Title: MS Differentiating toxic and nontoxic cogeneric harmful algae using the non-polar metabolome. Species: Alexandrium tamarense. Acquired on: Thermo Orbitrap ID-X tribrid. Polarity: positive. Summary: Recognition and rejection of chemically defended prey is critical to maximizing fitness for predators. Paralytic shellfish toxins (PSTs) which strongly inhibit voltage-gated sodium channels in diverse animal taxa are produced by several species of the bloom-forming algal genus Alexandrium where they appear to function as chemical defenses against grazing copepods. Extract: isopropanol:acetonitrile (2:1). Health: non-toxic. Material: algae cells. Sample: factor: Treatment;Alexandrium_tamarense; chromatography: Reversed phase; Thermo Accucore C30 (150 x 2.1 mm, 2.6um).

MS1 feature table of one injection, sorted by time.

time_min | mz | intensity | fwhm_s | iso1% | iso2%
7.66 | 1133.858 | 1.7e6 | 7 | 28 | -
7.66 | 1020.802 | 1.0e6 | 4 | 83 | 37
7.66 | 458.420 | 6.9e5 | 7 | - | -
7.67 | 947.710 | 4.2e6 | 4 | 68 | 24
7.67 | 492.405 | 2.0e6 | 13 | - | -
7.67 | 930.755 | 1.3e6 | 4 | 78 | 28
7.67 | 777.604 | 6.9e5 | 3 | 39 | -
7.67 | 1458.077 | 5.7e5 | 4 | 89 | -
7.67 | 934.787 | 5.4e5 | 3 | 56 | -
7.67 | 1484.094 | 4.1e5 | 4 | 117 | -
7.68 | 772.649 | 3.8e6 | 3 | 42 | 15
7.68 | 1120.833 | 2.4e6 | 4 | 77 | 38
7.68 | 778.692 | 6.1e5 | 7 | 41 | -
7.68 | 856.741 | 4.5e5 | 3 | - | -
7.69 | 1692.417 | 1.2e6 | 3 | - | -
7.69 | 1646.352 | 8.5e5 | 2 | 117 | 51
7.69 | 1697.372 | 7.1e5 | 6 | 70 | -
7.69 | 1747.387 | 5.1e5 | 10 | 98 | -
7.69 | 907.522 | 4.9e5 | 4 | - | -
7.69 | 1572.487 | 4.3e5 | 3 | - | -
7.69 | 837.637 | 4.1e5 | 2 | - | -
7.69 | 1584.010 | 3.9e5 | 3 | 60 | -
7.70 | 844.739 | 2.1e6 | 3 | - | -
7.70 | 854.724 | 2.1e6 | 9 | 41 | 15
7.70 | 845.743 | 1.9e6 | 3 | 39 | -
7.70 | 1132.854 | 1.9e6 | 8 | - | -
7.70 | 1526.422 | 1.7e6 | 4 | 99 | 74
7.70 | 1615.382 | 1.5e6 | 3 | 130 | 70
7.70 | 897.773 | 1.5e6 | 2 | - | -
7.70 | 1641.397 | 1.3e6 | 6 | 119 | 66
7.70 | 1365.425 | 1.1e6 | 4 | 83 | 64
7.70 | 1473.184 | 1.0e6 | 4 | 88 | 45
7.70 | 1525.421 | 1.0e6 | 3 | - | -
7.70 | 1621.341 | 8.6e5 | 2 | - | -
7.70 | 1364.424 | 7.0e5 | 4 | - | -
7.70 | 1672.367 | 6.3e5 | 2 | 128 | 67
7.70 | 1570.488 | 5.8e5 | 4 | - | -
7.70 | 890.781 | 4.3e5 | 3 | - | -
7.70 | 1158.870 | 4.0e5 | 6 | - | -
7.70 | 1572.124 | 2.7e6 | 3 | 101 | 46
7.70 | 1697.053 | 2.2e6 | 3 | 106 | 69
7.70 | 1667.412 | 2.1e6 | 3 | 101 | 69
7.70 | 872.771 | 1.0e6 | 4 | 53 | -
7.70 | 1433.015 | 8.3e5 | 2 | 74 | -
7.70 | 858.755 | 6.1e5 | 2 | 52 | -
7.70 | 1111.873 | 4.9e5 | 3 | - | -
7.70 | 1546.108 | 4.4e5 | 2 | 111 | -
7.70 | 1750.408 | 4.3e5 | 2 | - | -
7.70 | 1725.396 | 3.9e5 | 2 | - | -
7.71 | 874.698 | 2.3e6 | 3 | 31 | -
7.71 | 1743.443 | 1.6e6 | 3 | 143 | 76
7.71 | 1723.388 | 1.2e6 | 3 | - | -
7.71 | 1886.534 | 4.5e5 | 2 | - | -
7.72 | 896.771 | 3.8e6 | 4 | 61 | -
7.72 | 1717.428 | 3.1e6 | 4 | 124 | 98
7.72 | 804.708 | 1.6e6 | 5 | 71 | 44
7.72 | 1793.459 | 1.0e6 | 5 | 110 | -
7.72 | 1774.414 | 8.4e5 | 4 | 158 | 87
7.72 | 960.802 | 7.9e5 | 6 | - | -
7.72 | 939.684 | 7.5e5 | 3 | 81 | -
7.72 | 1016.855 | 6.1e5 | 6 | - | -
7.72 | 909.766 | 5.5e5 | 4 | - | -
7.73 | 974.817 | 3.1e6 | 4 | 62 | -
7.73 | 1029.868 | 1.9e6 | 6 | 33 | -
7.73 | 1023.821 | 8.0e5 | 4 | - | -
7.73 | 902.760 | 6.0e5 | 3 | 69 | -
7.73 | 949.795 | 5.9e5 | 6 | - | -
7.73 | 940.797 | 5.6e5 | 4 | - | -
7.73 | 1843.474 | 4.3e5 | 3 | - | -
7.74 | 1014.848 | 3.0e6 | 6 | - | -
7.74 | 997.794 | 2.5e6 | 4 | 42 | -
7.74 | 1845.490 | 1.9e6 | 4 | 100 | 62
7.74 | 173.449 | 1.3e6 | 6 | - | -
7.74 | 949.725 | 8.8e5 | 7 | 64 | -
7.74 | 1147.852 | 4.8e5 | 6 | - | -
7.75 | 1946.525 | 2.1e6 | 3 | 47 | 30
7.75 | 1772.469 | 2.1e6 | 4 | 43 | -
7.75 | 173.448 | 2.0e6 | 6 | - | -
7.75 | 1024.833 | 1.7e6 | 4 | 89 | -
7.75 | 956.771 | 1.7e6 | 5 | 97 | -
7.75 | 1435.157 | 1.5e6 | 5 | - | -
7.75 | 1874.446 | 1.4e6 | 5 | 121 | 71
7.75 | 1824.430 | 1.4e6 | 6 | 108 | 87
7.75 | 999.741 | 1.3e6 | 7 | - | -
7.75 | 623.503 | 1.1e6 | 4 | 57 | -
7.75 | 959.782 | 1.1e6 | 4 | 42 | -
7.75 | 1945.522 | 1.1e6 | 4 | - | -
7.75 | 573.488 | 8.7e5 | 6 | - | -
7.75 | 1022.817 | 7.4e5 | 3 | - | -
7.75 | 1592.385 | 6.8e5 | 3 | - | -
7.75 | 1850.731 | 5.7e5 | 5 | - | -
7.75 | 982.785 | 5.1e5 | 6 | - | -
7.76 | 1919.507 | 3.6e6 | 4 | 149 | 106
7.76 | 1895.506 | 2.3e6 | 4 | 119 | 71
7.76 | 1010.817 | 8.6e5 | 5 | 53 | -
7.76 | 961.805 | 7.4e5 | 5 | - | -
7.76 | 745.632 | 6.5e5 | 6 | - | -
7.77 | 1064.864 | 4.0e6 | 4 | 80 | 26
7.77 | 810.755 | 3.3e6 | 5 | 58 | -
7.77 | 1015.852 | 2.5e6 | 5 | - | -
7.77 | 1078.880 | 2.3e6 | 4 | 69 | 33
7.77 | 948.793 | 2.1e6 | 5 | - | -
7.77 | 836.770 | 2.1e6 | 3 | 43 | -
7.77 | 824.770 | 1.7e6 | 4 | 61 | -
7.77 | 880.739 | 1.7e6 | 4 | 59 | -
7.77 | 1028.864 | 1.5e6 | 7 | - | -
7.77 | 989.700 | 7.1e5 | 6 | 73 | -
7.77 | 1146.849 | 6.4e5 | 3 | - | -
7.77 | 1924.462 | 6.3e5 | 3 | 134 | 83
7.77 | 1009.796 | 4.3e5 | 4 | - | -
7.78 | 672.596 | 2.2e6 | 4 | 45 | -
7.78 | 1000.744 | 8.4e5 | 7 | - | -
7.78 | 850.786 | 6.7e5 | 2 | - | -
7.78 | 1001.836 | 6.1e5 | 2 | - | -
7.78 | 1877.456 | 5.9e5 | 6 | - | -
7.78 | 1111.873 | 4.9e5 | 6 | - | -
7.78 | 771.648 | 4.0e5 | 6 | - | -
7.79 | 1134.870 | 3.9e6 | 7 | 67 | 26
7.79 | 1498.109 | 2.8e6 | 4 | 129 | 61
7.79 | 1436.161 | 1.4e6 | 5 | 51 | -
7.79 | 1693.426 | 1.0e6 | 4 | 120 | 73
7.79 | 986.817 | 9.1e5 | 2 | 47 | -
7.79 | 742.674 | 9.0e5 | 2 | 60 | -
7.80 | 1472.093 | 1.9e6 | 4 | 109 | 37
7.80 | 1438.443 | 1.4e6 | 3 | 96 | -
7.80 | 747.608 | 7.4e5 | 3 | 50 | -
7.80 | 1205.951 | 6.0e5 | 2 | - | -
7.80 | 848.771 | 5.6e5 | 3 | - | -
7.80 | 1748.401 | 4.2e5 | 3 | 141 | -
7.80 | 882.750 | 4.1e5 | 3 | - | -
7.81 | 1623.037 | 2.4e6 | 5 | 124 | 85
7.81 | 820.739 | 2.0e6 | 4 | 61 | -
7.81 | 1421.038 | 7.0e5 | 4 | 55 | -
7.81 | 1642.507 | 6.1e5 | 3 | 111 | -
7.81 | 1699.387 | 5.8e5 | 2 | - | -
7.81 | 1567.382 | 4.7e5 | 2 | - | -
7.81 | 1627.046 | 4.6e5 | 2 | - | -
7.81 | 492.405 | 1.8e6 | 7 | 42 | -
7.81 | 1597.022 | 1.5e6 | 5 | 124 | 62
7.81 | 1599.440 | 1.1e6 | 3 | 121 | -
7.81 | 1110.870 | 6.8e5 | 9 | - | -
7.81 | 907.522 | 4.3e5 | 4 | 74 | -
7.82 | 537.441 | 9.3e5 | 5 | 24 | -
7.82 | 1104.895 | 6.7e5 | 3 | 63 | 42
7.82 | 1139.825 | 4.4e5 | 8 | - | -
7.82 | 871.759 | 4.4e5 | 3 | - | -
7.82 | 1614.456 | 3.9e5 | 3 | 107 | 68
7.83 | 847.679 | 1.6e6 | 4 | 64 | -
7.83 | 1046.817 | 1.2e6 | 3 | 64 | 21
7.83 | 1026.760 | 1.2e6 | 3 | 21 | -
7.83 | 1160.885 | 1.1e6 | 11 | 81 | -
7.83 | 1025.757 | 1.0e6 | 3 | - | -
7.83 | 1090.880 | 7.8e5 | 3 | 76 | 31
7.83 | 1607.043 | 4.4e5 | 3 | 124 | 57
7.84 | 856.739 | 1.9e6 | 6 | 44 | 18
7.84 | 1487.200 | 8.2e5 | 3 | 130 | 48
7.84 | 932.771 | 8.1e5 | 12 | 70 | -
7.84 | 413.266 | 6.1e5 | 3 | - | -
7.85 | 975.741 | 1.5e6 | 4 | 86 | 29
7.85 | 1586.161 | 1.3e6 | 4 | 124 | 61
7.85 | 904.776 | 7.8e5 | 4 | 59 | -
7.85 | 1462.188 | 4.8e5 | 3 | 54 | -
7.85 | 436.342 | 4.5e5 | 6 | 41 | -
7.85 | 866.781 | 4.2e5 | 4 | 68 | -
7.85 | 1142.844 | 4.0e5 | 4 | 46 | -
7.86 | 1148.864 | 3.2e6 | 3 | 80 | 35
7.86 | 906.755 | 2.8e6 | 5 | 69 | -
7.86 | 990.849 | 1.7e6 | 4 | - | -
7.86 | 1137.889 | 1.6e6 | 7 | - | -
7.86 | 925.726 | 1.6e6 | 3 | 67 | 22
7.86 | 948.802 | 9.6e5 | 3 | 66 | -
7.86 | 1005.868 | 8.8e5 | 3 | 41 | -
7.86 | 830.724 | 8.6e5 | 9 | 70 | -
7.86 | 999.821 | 6.3e5 | 4 | - | -
7.86 | 992.855 | 4.6e5 | 4 | - | -
7.86 | 1643.251 | 4.0e5 | 3 | - | -
7.87 | 880.718 | 4.1e6 | 4 | 67 | 24
7.87 | 1040.864 | 1.5e6 | 6 | 87 | -
7.87 | 873.774 | 1.2e6 | 6 | - | -
7.87 | 1054.880 | 1.0e6 | 4 | - | -
7.87 | 684.650 | 6.8e5 | 3 | - | -
7.87 | 998.818 | 5.9e5 | 3 | - | -
7.87 | 754.729 | 5.6e5 | 3 | - | -
7.87 | 768.745 | 4.0e5 | 3 | - | -
7.88 | 849.694 | 3.0e6 | 5 | 57 | 21
7.89 | 847.748 | 2.1e6 | 5 | 61 | -
7.89 | 1072.833 | 1.6e6 | 3 | 73 | 35
7.89 | 1650.383 | 9.4e5 | 4 | 139 | 62
7.89 | 876.765 | 8.7e5 | 3 | 51 | -
7.89 | 549.488 | 6.6e5 | 3 | - | -
7.89 | 900.802 | 6.2e5 | 4 | 70 | -
7.89 | 839.653 | 6.0e5 | 6 | - | -
7.89 | 1594.402 | 4.0e5 | 2 | - | -
7.90 | 1624.368 | 2.2e6 | 4 | 86 | 62
7.90 | 1659.082 | 8.5e5 | 4 | 118 | 78
7.90 | 926.781 | 6.4e5 | 4 | - | -
7.90 | 892.670 | 5.7e5 | 3 | - | -
7.91 | 874.786 | 2.8e6 | 4 | 57 | 19
7.91 | 859.750 | 1.5e6 | 3 | 61 | -
7.91 | 173.448 | 1.3e6 | 4 | - | -
7.91 | 951.820 | 6.5e5 | 5 | - | -
7.91 | 801.697 | 6.2e5 | 4 | - | -
7.91 | 1776.431 | 4.7e5 | 3 | - | -
7.92 | 899.710 | 4.1e6 | 7 | 56 | 21
7.92 | 1136.885 | 2.8e6 | 8 | - | -
7.92 | 922.786 | 2.5e6 | 3 | - | -
7.92 | 523.472 | 2.4e6 | 3 | 39 | -
7.92 | 924.802 | 1.8e6 | 5 | 60 | -
7.92 | 1700.399 | 1.7e6 | 4 | 103 | 75
7.92 | 927.820 | 1.7e6 | 7 | - | -
7.92 | 825.685 | 1.6e6 | 7 | 21 | -
7.92 | 926.817 | 1.4e6 | 7 | - | -
7.92 | 1512.462 | 1.4e6 | 4 | 93 | 108
7.92 | 545.457 | 1.4e6 | 3 | - | -
7.92 | 573.488 | 1.3e6 | 4 | - | -
7.92 | 1643.412 | 1.2e6 | 3 | 117 | -
7.92 | 860.771 | 1.0e6 | 5 | 73 | -
7.92 | 910.786 | 9.1e5 | 6 | 57 | -
7.92 | 937.805 | 6.6e5 | 3 | - | -
7.92 | 910.769 | 6.6e5 | 4 | - | -
7.92 | 1850.718 | 5.7e5 | 4 | - | -
7.92 | 851.713 | 5.1e5 | 2 | - | -
7.93 | 1674.384 | 3.0e6 | 3 | 102 | 70
7.93 | 912.802 | 2.1e6 | 4 | - | -
7.93 | 913.805 | 1.9e6 | 4 | - | -
7.93 | 1694.432 | 1.6e6 | 4 | - | -
7.93 | 1724.400 | 1.5e6 | 3 | 90 | -
7.93 | 1112.885 | 1.4e6 | 7 | - | -
7.93 | 1750.415 | 1.1e6 | 5 | 126 | -
7.93 | 1693.428 | 9.6e5 | 3 | - | -
7.93 | 754.692 | 6.9e5 | 6 | - | -
7.93 | 1654.443 | 8.3e5 | 4 | 58 | -
7.93 | 936.802 | 6.4e5 | 6 | - | -
7.94 | 1501.215 | 1.2e6 | 4 | 89 | 43
7.94 | 898.777 | 9.7e5 | 4 | - | -
7.94 | 949.798 | 5.8e5 | 4 | - | -
7.95 | 536.438 | 2.7e6 | 6 | 42 | 18
7.95 | 766.650 | 1.9e6 | 4 | 64 | -
7.95 | 1600.177 | 1.3e6 | 5 | 118 | 79
7.95 | 1726.410 | 1.3e6 | 4 | 112 | 82
7.95 | 889.669 | 7.8e5 | 6 | - | -
7.95 | 780.708 | 6.3e5 | 8 | - | -
7.95 | 581.435 | 6.2e5 | 3 | - | -
7.95 | 764.749 | 5.5e5 | 3 | - | -
7.96 | 1771.475 | 2.9e6 | 6 | 100 | 93
7.96 | 1653.443 | 2.3e6 | 4 | - | -
7.96 | 1674.455 | 1.4e6 | 5 | 76 | -
7.96 | 173.449 | 1.4e6 | 6 | - | -
7.96 | 954.791 | 1.1e6 | 4 | 87 | -
7.96 | 1725.476 | 7.6e5 | 5 | - | -
7.96 | 1718.525 | 5.1e5 | 3 | 126 | -
7.97 | 1016.864 | 1.7e6 | 4 | 65 | 37
7.97 | 686.612 | 1.5e6 | 4 | 40 | -
7.97 | 1174.880 | 1.1e6 | 3 | 88 | -
7.97 | 1030.880 | 1.0e6 | 4 | 104 | -
7.97 | 1797.490 | 9.7e5 | 5 | 142 | 95
7.97 | 756.690 | 8.1e5 | 3 | - | -
7.97 | 1113.889 | 7.2e5 | 8 | - | -
7.97 | 575.504 | 4.8e5 | 3 | - | -
7.97 | 851.855 | 4.3e5 | 4 | - | -
7.98 | 1823.507 | 2.0e6 | 3 | 127 | 76
7.98 | 1776.431 | 6.7e5 | 2 | 148 | -
7.98 | 372.319 | 4.2e5 | 7 | - | -
7.99 | 976.833 | 1.2e6 | 4 | 62 | -
7.99 | 1040.864 | 5.9e5 | 4 | - | -
7.99 | 993.713 | 4.6e5 | 3 | 86 | -
7.99 | 1054.880 | 4.0e5 | 3 | 60 | -
8.00 | 806.724 | 1.0e6 | 7 | 48 | -
8.00 | 941.700 | 9.4e5 | 4 | 60 | -
8.00 | 951.741 | 8.9e5 | 5 | 87 | 28
8.00 | 944.770 | 8.7e5 | 4 | - | -
8.00 | 932.770 | 7.4e5 | 3 | 88 | -
8.00 | 962.817 | 6.6e5 | 4 | 81 | -
8.00 | 1828.462 | 6.3e5 | 3 | 135 | -
8.00 | 1780.453 | 5.9e5 | 4 | - | -
8.00 | 1850.526 | 5.5e5 | 3 | - | -
8.00 | 974.817 | 5.0e5 | 3 | - | -
8.01 | 1162.901 | 2.4e6 | 6 | 67 | 31
8.01 | 458.420 | 7.2e5 | 10 | - | -
8.01 | 1167.856 | 4.0e5 | 3 | 72 | -
8.02 | 492.405 | 2.1e6 | 10 | - | -
8.02 | 1186.901 | 1.6e6 | 7 | 99 | -
8.02 | 479.392 | 1.5e6 | 11 | - | -
8.02 | 902.760 | 1.1e6 | 4 | 88 | -
8.02 | 413.266 | 4.8e5 | 4 | 30 | -
8.02 | 1191.857 | 4.1e5 | 3 | 84 | -
8.03 | 898.786 | 2.5e6 | 7 | 68 | -
8.03 | 1138.901 | 2.0e6 | 8 | 89 | -
8.03 | 1643.087 | 1.2e6 | 4 | 125 | 96
8.03 | 1753.434 | 5.1e5 | 4 | 79 | 38
8.03 | 436.342 | 5.0e5 | 10 | - | -
8.03 | 1778.234 | 4.3e5 | 4 | 117 | 68
8.04 | 873.774 | 1.4e6 | 4 | - | -
8.04 | 1114.901 | 8.9e5 | 5 | 87 | 33
8.04 | 1194.875 | 5.2e5 | 3 | - | -
8.04 | 902.729 | 5.0e5 | 4 | - | -
8.04 | 1697.460 | 1.7e6 | 4 | 112 | 67
8.04 | 1702.415 | 9.4e5 | 4 | 88 | 81
8.04 | 886.786 | 4.7e5 | 4 | 90 | -
8.05 | 1672.448 | 1.4e6 | 4 | 56 | -
8.05 | 856.739 | 1.0e6 | 4 | 61 | -
8.05 | 1586.481 | 8.7e5 | 4 | 125 | -
8.05 | 949.805 | 7.1e5 | 3 | - | -
8.05 | 1676.400 | 6.5e5 | 4 | 118 | 66
8.05 | 865.669 | 5.0e5 | 3 | 51 | -
8.05 | 981.868 | 4.5e5 | 5 | - | -
8.05 | 968.855 | 4.0e5 | 4 | - | -
8.06 | 908.770 | 2.3e6 | 6 | 61 | -
8.06 | 1188.917 | 2.3e6 | 8 | 80 | -
8.06 | 1022.817 | 1.9e6 | 5 | 78 | 31
8.06 | 978.849 | 1.5e6 | 4 | 81 | -
8.06 | 906.791 | 1.5e6 | 4 | 70 | 19
8.06 | 1748.479 | 1.4e6 | 6 | 136 | 70
8.06 | 858.755 | 1.2e6 | 7 | 62 | -
8.06 | 1205.851 | 7.9e5 | 4 | 99 | 38
8.06 | 1164.916 | 6.3e5 | 8 | 93 | -
8.06 | 900.802 | 5.9e5 | 4 | 86 | -
8.06 | 1284.990 | 5.4e5 | 3 | 92 | -
8.06 | 1887.167 | 4.4e5 | 6 | 148 | 94
8.06 | 448.327 | 4.1e5 | 11 | - | -
8.07 | 964.833 | 1.8e6 | 4 | 61 | -
8.07 | 899.710 | 1.1e6 | 4 | - | -
8.07 | 1270.974 | 5.5e5 | 5 | 104 | 50
8.07 | 1600.369 | 4.6e5 | 3 | 128 | -
8.08 | 956.807 | 3.8e6 | 4 | 63 | 23
8.08 | 1621.429 | 1.4e6 | 3 | 109 | -
8.08 | 1792.545 | 1.2e6 | 3 | 60 | 57
8.08 | 1648.448 | 9.3e5 | 3 | - | -
8.08 | 1627.388 | 8.2e5 | 3 | 73 | -
8.08 | 902.818 | 5.9e5 | 7 | - | -
8.09 | 832.739 | 3.6e6 | 4 | 61 | 14
8.09 | 948.793 | 3.1e6 | 5 | - | -
8.09 | 850.786 | 9.7e5 | 3 | 67 | -
8.09 | 951.741 | 7.4e5 | 4 | - | -
8.09 | 910.778 | 6.1e5 | 6 | - | -
8.09 | 836.771 | 5.6e5 | 4 | 67 | -
8.09 | 1595.413 | 5.1e5 | 3 | 126 | -
8.09 | 815.653 | 4.6e5 | 3 | - | -
8.09 | 1790.545 | 4.1e5 | 3 | 160 | -
8.10 | 882.755 | 3.8e6 | 5 | 56 | 17
8.10 | 797.733 | 3.7e6 | 4 | 15 | -
8.10 | 1545.398 | 3.6e6 | 3 | 109 | 64
8.10 | 1571.414 | 2.8e6 | 3 | 118 | 71
8.10 | 1550.353 | 1.8e6 | 3 | 128 | 62
8.10 | 1519.382 | 1.3e6 | 3 | 90 | 58
8.10 | 495.441 | 1.2e6 | 3 | 32 | -
8.10 | 1576.369 | 1.2e6 | 3 | 138 | 68
8.10 | 549.488 | 8.1e5 | 4 | 35 | -
8.10 | 1524.338 | 7.0e5 | 2 | 135 | 64
8.10 | 992.864 | 4.8e5 | 3 | - | -
8.10 | 867.667 | 4.5e5 | 4 | - | -
8.10 | 464.373 | 4.0e5 | 4 | - | -
8.11 | 523.472 | 8.7e5 | 6 | - | -
8.11 | 1086.870 | 6.7e5 | 5 | 99 | -
8.11 | 810.755 | 4.4e5 | 3 | - | -
8.12 | 1482.273 | 1.7e6 | 3 | 78 | 54
8.13 | 1456.257 | 1.6e6 | 3 | 101 | -
8.13 | 1597.427 | 7.6e5 | 5 | 113 | 60
8.14 | 827.701 | 4.3e5 | 7 | - | -
8.15 | 714.643 | 8.6e5 | 5 | - | -
8.15 | 944.771 | 5.8e5 | 3 | 60 | -
8.15 | 1536.310 | 4.9e5 | 3 | - | -
8.15 | 1003.773 | 4.3e5 | 2 | - | -
8.15 | 1096.863 | 4.0e5 | 5 | - | -
8.15 | 1529.348 | 3.8e6 | 4 | 93 | 64
8.15 | 1074.848 | 3.1e6 | 4 | - | -
8.15 | 1090.904 | 1.7e6 | 6 | 86 | -
8.15 | 1580.367 | 1.3e6 | 3 | 45 | -
8.15 | 1623.444 | 8.9e5 | 4 | 147 | 86
8.15 | 1682.415 | 8.1e5 | 4 | - | -
8.15 | 1068.896 | 7.5e5 | 6 | 61 | -
8.15 | 1063.873 | 7.0e5 | 3 | - | -
8.15 | 1553.349 | 6.7e5 | 4 | 140 | -
8.15 | 1392.182 | 6.0e5 | 5 | - | -
8.15 | 1054.792 | 5.9e5 | 7 | - | -
8.15 | 705.931 | 5.8e5 | 4 | - | -
8.15 | 1404.150 | 5.7e5 | 4 | - | -
8.15 | 708.581 | 5.5e5 | 6 | - | -
8.15 | 1133.930 | 4.4e5 | 6 | - | -
8.15 | 788.724 | 4.2e5 | 3 | - | -
8.16 | 726.643 | 2.7e6 | 4 | 39 | 81
8.16 | 1508.288 | 2.7e6 | 5 | 107 | 71
8.16 | 742.674 | 2.4e6 | 6 | 46 | -
8.16 | 741.654 | 1.9e6 | 4 | 58 | -
8.16 | 173.448 | 1.2e6 | 3 | - | -
8.16 | 721.556 | 9.7e5 | 6 | 56 | -
8.16 | 849.774 | 7.9e5 | 6 | - | -
8.16 | 1650.463 | 6.2e5 | 4 | - | -
8.16 | 934.786 | 5.6e5 | 6 | - | -
8.16 | 1082.911 | 4.6e5 | 6 | - | -
8.17 | 1660.499 | 6.9e5 | 2 | 156 | -
8.17 | 547.472 | 4.2e5 | 4 | - | -
8.17 | 893.827 | 4.1e5 | 5 | - | -
8.18 | 825.694 | 2.2e6 | 7 | 64 | -
8.18 | 1075.852 | 2.1e6 | 4 | 23 | -
8.18 | 1391.184 | 1.8e6 | 3 | - | -
8.18 | 787.731 | 1.5e6 | 4 | - | -
8.18 | 173.449 | 1.3e6 | 3 | - | -
8.18 | 906.840 | 1.1e6 | 6 | - | -
8.18 | 413.308 | 1.1e6 | 4 | - | -
